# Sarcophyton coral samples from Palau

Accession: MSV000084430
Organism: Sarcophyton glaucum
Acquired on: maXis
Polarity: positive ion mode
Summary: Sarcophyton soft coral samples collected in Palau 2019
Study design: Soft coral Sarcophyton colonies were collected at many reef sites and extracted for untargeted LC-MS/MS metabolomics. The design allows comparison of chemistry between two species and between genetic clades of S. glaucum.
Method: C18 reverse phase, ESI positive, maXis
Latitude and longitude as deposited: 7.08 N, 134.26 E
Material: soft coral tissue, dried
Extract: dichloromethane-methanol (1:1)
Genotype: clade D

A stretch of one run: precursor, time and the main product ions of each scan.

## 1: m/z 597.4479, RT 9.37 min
No. & mass & height (%) \\
1 & 313.186 & 2 \\
2 & 339.182 & 5 \\
3 & 341.197 & 13 \\
4 & 342.203 & 3 \\
5 & 595.451 & 71 \\
6 & 597.448 & 100 \\

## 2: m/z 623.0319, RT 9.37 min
No. & mass & height (%) \\
1 & 289.929 & 5 \\
2 & 331.941 & 9 \\
3 & 341.197 & 7 \\
4 & 351.951 & 8 \\
5 & 393.962 & 17 \\
6 & 413.970 & 11 \\
7 & 415.966 & 10 \\
8 & 455.982 & 17 \\
9 & 475.988 & 17 \\
10 & 477.985 & 35 \\
11 & 540.003 & 86 \\
12 & 541.007 & 7 \\
13 & 558.014 & 26 \\
14 & 623.031 & 100 \\

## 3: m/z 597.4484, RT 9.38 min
No. & mass & height (%) \\
1 & 313.187 & 3 \\
2 & 339.182 & 4 \\
3 & 341.198 & 15 \\
4 & 342.200 & 3 \\
5 & 495.340 & 3 \\
6 & 595.453 & 79 \\
7 & 597.448 & 100 \\

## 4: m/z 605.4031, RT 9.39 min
No. & mass & height (%) \\
1 & 179.046 & 6 \\
2 & 207.045 & 10 \\
3 & 225.056 & 34 \\
4 & 433.248 & 11 \\
5 & 490.309 & 14 \\
6 & 491.315 & 9 \\
7 & 493.271 & 11 \\
8 & 545.383 & 17 \\
9 & 546.381 & 9 \\
10 & 559.409 & 8 \\
11 & 560.412 & 5 \\
12 & 602.439 & 80 \\
13 & 603.442 & 48 \\
14 & 605.403 & 100 \\

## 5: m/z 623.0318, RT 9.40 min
No. & mass & height (%) \\
1 & 289.929 & 6 \\
2 & 331.944 & 9 \\
3 & 351.950 & 6 \\
4 & 393.962 & 18 \\
5 & 413.970 & 11 \\
6 & 415.966 & 13 \\
7 & 455.983 & 15 \\
8 & 475.989 & 17 \\
9 & 477.984 & 32 \\
10 & 540.004 & 86 \\
11 & 541.007 & 9 \\
12 & 558.015 & 29 \\
13 & 621.414 & 5 \\
14 & 623.032 & 100 \\

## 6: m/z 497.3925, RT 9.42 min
No. & mass & height (%) \\
1 & 181.028 & 2 \\
2 & 253.024 & 1 \\
3 & 309.088 & 1 \\
4 & 343.250 & 1 \\
5 & 365.162 & 1 \\
6 & 366.162 & 1 \\
7 & 371.250 & 1 \\
8 & 494.554 & 1 \\
9 & 497.393 & 100 \\

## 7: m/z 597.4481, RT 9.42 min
No. & mass & height (%) \\
1 & 107.053 & 2 \\
2 & 287.147 & 2 \\
3 & 313.184 & 3 \\
4 & 339.182 & 18 \\
5 & 340.184 & 4 \\
6 & 341.196 & 11 \\
7 & 342.203 & 2 \\
8 & 343.178 & 3 \\
9 & 343.212 & 3 \\
10 & 481.321 & 5 \\
11 & 482.333 & 2 \\
12 & 594.420 & 12 \\
13 & 595.440 & 63 \\
14 & 597.448 & 100 \\

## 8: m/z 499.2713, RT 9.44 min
No. & mass & height (%) \\
1 & 109.034 & 12 \\
2 & 118.054 & 2 \\
3 & 121.070 & 2 \\
4 & 147.089 & 2 \\
5 & 153.029 & 9 \\
6 & 162.884 & 2 \\
7 & 181.026 & 21 \\
8 & 182.028 & 2 \\
9 & 184.867 & 3 \\
10 & 196.146 & 2 \\
11 & 255.100 & 2 \\
12 & 497.237 & 2 \\
13 & 497.392 & 33 \\
14 & 499.269 & 100 \\

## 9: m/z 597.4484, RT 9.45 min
No. & mass & height (%) \\
1 & 105.037 & 1 \\
2 & 107.053 & 1 \\
3 & 173.109 & 2 \\
4 & 337.164 & 2 \\
5 & 339.183 & 19 \\
6 & 340.186 & 3 \\
7 & 341.198 & 12 \\
8 & 342.201 & 3 \\
9 & 343.211 & 2 \\
10 & 467.307 & 2 \\
11 & 579.442 & 2 \\
12 & 594.420 & 24 \\
13 & 595.433 & 44 \\
14 & 597.448 & 100 \\

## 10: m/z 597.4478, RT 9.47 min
No. & mass & height (%) \\
1 & 147.089 & 3 \\
2 & 157.075 & 2 \\
3 & 169.077 & 2 \\
4 & 177.066 & 2 \\
5 & 308.197 & 2 \\
6 & 339.181 & 12 \\
7 & 340.184 & 4 \\
8 & 341.198 & 19 \\
9 & 342.207 & 2 \\
10 & 343.213 & 9 \\
11 & 467.306 & 3 \\
12 & 594.419 & 13 \\
13 & 595.433 & 58 \\
14 & 597.448 & 100 \\

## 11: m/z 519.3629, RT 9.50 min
No. & mass & height (%) \\
1 & 237.128 & 8 \\
2 & 407.231 & 10 \\
3 & 408.233 & 3 \\
4 & 517.383 & 100 \\
5 & 519.363 & 43 \\

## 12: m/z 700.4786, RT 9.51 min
No. & mass & height (%) \\
1 & 246.131 & 3 \\
2 & 256.116 & 3 \\
3 & 274.129 & 5 \\
4 & 320.137 & 9 \\
5 & 321.141 & 3 \\
6 & 528.328 & 7 \\
7 & 529.319 & 3 \\
8 & 588.355 & 6 \\
9 & 640.453 & 14 \\
10 & 641.463 & 8 \\
11 & 697.475 & 5 \\
12 & 698.477 & 4 \\
13 & 698.539 & 2 \\
14 & 700.479 & 100 \\

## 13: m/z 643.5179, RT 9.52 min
No. & mass & height (%) \\
1 & 262.238 & 65 \\
2 & 263.240 & 12 \\
3 & 264.252 & 13 \\
4 & 280.249 & 32 \\
5 & 355.214 & 11 \\
6 & 500.480 & 100 \\
7 & 501.481 & 38 \\
8 & 502.495 & 29 \\
9 & 518.490 & 92 \\
10 & 519.492 & 38 \\
11 & 520.504 & 31 \\
12 & 640.447 & 17 \\
13 & 640.947 & 7 \\
14 & 641.454 & 29 \\

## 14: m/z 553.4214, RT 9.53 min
No. & mass & height (%) \\
1 & 95.052 & 6 \\
2 & 107.053 & 11 \\
3 & 119.053 & 6 \\
4 & 121.072 & 6 \\
5 & 133.072 & 7 \\
6 & 145.074 & 9 \\
7 & 159.092 & 7 \\
8 & 173.108 & 7 \\
9 & 325.202 & 100 \\
10 & 326.205 & 28 \\
11 & 550.628 & 18 \\
12 & 551.410 & 7 \\
13 & 551.627 & 9 \\
14 & 553.419 & 52 \\

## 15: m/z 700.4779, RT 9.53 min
No. & mass & height (%) \\
1 & 104.074 & 4 \\
2 & 274.125 & 5 \\
3 & 320.137 & 10 \\
4 & 325.205 & 6 \\
5 & 528.328 & 4 \\
6 & 588.356 & 11 \\
7 & 637.447 & 4 \\
8 & 640.459 & 11 \\
9 & 641.466 & 11 \\
10 & 697.489 & 8 \\
11 & 698.472 & 7 \\
12 & 698.519 & 5 \\
13 & 698.583 & 4 \\
14 & 700.477 & 100 \\

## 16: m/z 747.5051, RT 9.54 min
No. & mass & height (%) \\
1 & 184.051 & 82 \\
2 & 185.054 & 6 \\
3 & 313.262 & 3 \\
4 & 428.367 & 3 \\
5 & 491.257 & 7 \\
6 & 497.304 & 17 \\
7 & 498.307 & 5 \\
8 & 744.593 & 4 \\
9 & 745.591 & 3 \\
10 & 747.505 & 100 \\

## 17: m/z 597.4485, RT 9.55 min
No. & mass & height (%) \\
1 & 147.092 & 1 \\
2 & 177.067 & 2 \\
3 & 311.188 & 3 \\
4 & 323.186 & 1 \\
5 & 325.203 & 1 \\
6 & 339.186 & 7 \\
7 & 340.187 & 1 \\
8 & 341.197 & 13 \\
9 & 342.201 & 3 \\
10 & 343.215 & 4 \\
11 & 577.425 & 1 \\
12 & 594.419 & 3 \\
13 & 595.432 & 31 \\
14 & 597.448 & 100 \\

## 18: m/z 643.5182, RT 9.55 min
No. & mass & height (%) \\
1 & 262.237 & 60 \\
2 & 263.241 & 14 \\
3 & 264.252 & 25 \\
4 & 280.249 & 27 \\
5 & 500.479 & 97 \\
6 & 501.482 & 42 \\
7 & 502.492 & 29 \\
8 & 503.497 & 11 \\
9 & 518.489 & 100 \\
10 & 519.493 & 40 \\
11 & 520.504 & 35 \\
12 & 521.510 & 10 \\
13 & 640.446 & 19 \\
14 & 641.447 & 27 \\

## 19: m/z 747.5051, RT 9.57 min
No. & mass & height (%) \\
1 & 184.051 & 38 \\
2 & 185.054 & 3 \\
3 & 313.261 & 2 \\
4 & 353.294 & 1 \\
5 & 491.258 & 7 \\
6 & 492.262 & 2 \\
7 & 497.305 & 20 \\
8 & 498.309 & 5 \\
9 & 603.535 & 2 \\
10 & 744.589 & 3 \\
11 & 745.598 & 2 \\
12 & 747.505 & 100 \\

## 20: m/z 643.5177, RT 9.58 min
No. & mass & height (%) \\
1 & 262.237 & 68 \\
2 & 263.241 & 14 \\
3 & 264.251 & 23 \\
4 & 280.249 & 37 \\
5 & 339.181 & 11 \\
6 & 500.479 & 100 \\
7 & 501.483 & 34 \\
8 & 502.492 & 36 \\
9 & 503.499 & 11 \\
10 & 518.490 & 98 \\
11 & 519.494 & 42 \\
12 & 520.504 & 36 \\
13 & 640.460 & 16 \\
14 & 641.457 & 22 \\

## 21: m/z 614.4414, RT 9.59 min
No. & mass & height (%) \\
1 & 84.993 & 19 \\
2 & 145.075 & 7 \\
3 & 297.194 & 26 \\
4 & 341.198 & 7 \\
5 & 355.176 & 8 \\
6 & 355.216 & 7 \\
7 & 357.193 & 10 \\
8 & 359.216 & 11 \\
9 & 502.306 & 13 \\
10 & 597.453 & 7 \\
11 & 611.441 & 42 \\
12 & 612.447 & 23 \\
13 & 612.518 & 100 \\
14 & 614.443 & 69 \\

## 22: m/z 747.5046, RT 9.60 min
No. & mass & height (%) \\
1 & 184.051 & 100 \\
2 & 185.054 & 8 \\
3 & 353.294 & 4 \\
4 & 497.303 & 5 \\
5 & 603.534 & 4 \\
6 & 744.590 & 6 \\
7 & 745.591 & 4 \\
8 & 747.504 & 31 \\

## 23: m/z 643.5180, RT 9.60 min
No. & mass & height (%) \\
1 & 262.237 & 65 \\
2 & 263.241 & 16 \\
3 & 264.253 & 27 \\
4 & 280.249 & 34 \\
5 & 339.182 & 13 \\
6 & 500.478 & 100 \\
7 & 501.483 & 37 \\
8 & 502.494 & 41 \\
9 & 518.490 & 85 \\
10 & 519.493 & 42 \\
11 & 520.504 & 46 \\
12 & 521.508 & 11 \\
13 & 641.435 & 14 \\
14 & 641.471 & 16 \\

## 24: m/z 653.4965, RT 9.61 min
No. & mass & height (%) \\
1 & 119.055 & 2 \\
2 & 276.257 & 2 \\
3 & 341.197 & 2 \\
4 & 367.212 & 2 \\
5 & 371.232 & 2 \\
6 & 514.490 & 2 \\
7 & 532.509 & 3 \\
8 & 593.428 & 3 \\
9 & 594.434 & 1 \\
10 & 595.436 & 2 \\
11 & 650.533 & 3 \\
12 & 651.457 & 3 \\
13 & 651.539 & 2 \\
14 & 653.497 & 100 \\

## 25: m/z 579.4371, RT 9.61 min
No. & mass & height (%) \\
1 & 107.054 & 19 \\
2 & 121.071 & 9 \\
3 & 133.073 & 8 \\
4 & 159.091 & 11 \\
5 & 171.094 & 8 \\
6 & 197.109 & 7 \\
7 & 199.129 & 6 \\
8 & 267.193 & 8 \\
9 & 293.196 & 12 \\
10 & 323.186 & 7 \\
11 & 325.202 & 100 \\
12 & 326.205 & 29 \\
13 & 577.423 & 28 \\
14 & 579.437 & 96 \\

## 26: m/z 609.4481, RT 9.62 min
No. & mass & height (%) \\
1 & 84.993 & 2 \\
2 & 107.054 & 1 \\
3 & 121.070 & 1 \\
4 & 148.060 & 2 \\
5 & 297.193 & 2 \\
6 & 323.182 & 1 \\
7 & 353.160 & 1 \\
8 & 353.199 & 6 \\
9 & 354.202 & 2 \\
10 & 355.177 & 2 \\
11 & 357.193 & 1 \\
12 & 606.423 & 1 \\
13 & 607.429 & 4 \\
14 & 609.448 & 100 \\

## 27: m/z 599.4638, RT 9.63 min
No. & mass & height (%) \\
1 & 121.070 & 2 \\
2 & 159.093 & 1 \\
3 & 187.126 & 1 \\
4 & 197.113 & 1 \\
5 & 340.188 & 1 \\
6 & 341.198 & 8 \\
7 & 342.200 & 1 \\
8 & 343.212 & 5 \\
9 & 345.227 & 1 \\
10 & 581.449 & 2 \\
11 & 582.452 & 1 \\
12 & 596.437 & 11 \\
13 & 597.445 & 31 \\
14 & 599.463 & 100 \\

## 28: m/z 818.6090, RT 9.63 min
No. & mass & height (%) \\
1 & 104.075 & 13 \\
2 & 146.954 & 36 \\
3 & 184.051 & 54 \\
4 & 613.556 & 15 \\
5 & 635.538 & 36 \\
6 & 636.539 & 16 \\
7 & 759.534 & 100 \\
8 & 760.537 & 53 \\
9 & 761.541 & 16 \\
10 & 798.590 & 16 \\
11 & 799.599 & 13 \\
12 & 815.570 & 15 \\
13 & 816.601 & 69 \\
14 & 818.608 & 92 \\

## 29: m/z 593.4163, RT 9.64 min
No. & mass & height (%) \\
1 & 145.075 & 3 \\
2 & 310.297 & 3 \\
3 & 317.195 & 4 \\
4 & 323.187 & 3 \\
5 & 337.166 & 12 \\
6 & 338.169 & 4 \\
7 & 339.182 & 37 \\
8 & 340.185 & 9 \\
9 & 341.196 & 6 \\
10 & 343.214 & 3 \\
11 & 355.174 & 5 \\
12 & 577.420 & 3 \\
13 & 591.434 & 10 \\
14 & 593.416 & 100 \\

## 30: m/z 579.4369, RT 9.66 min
No. & mass & height (%) \\
1 & 95.051 & 7 \\
2 & 107.054 & 8 \\
3 & 145.073 & 6 \\
4 & 159.091 & 7 \\
5 & 211.131 & 6 \\
6 & 282.267 & 7 \\
7 & 293.195 & 8 \\
8 & 323.189 & 10 \\
9 & 325.201 & 70 \\
10 & 326.205 & 15 \\
11 & 327.210 & 6 \\
12 & 576.433 & 25 \\
13 & 577.421 & 44 \\
14 & 579.436 & 100 \\
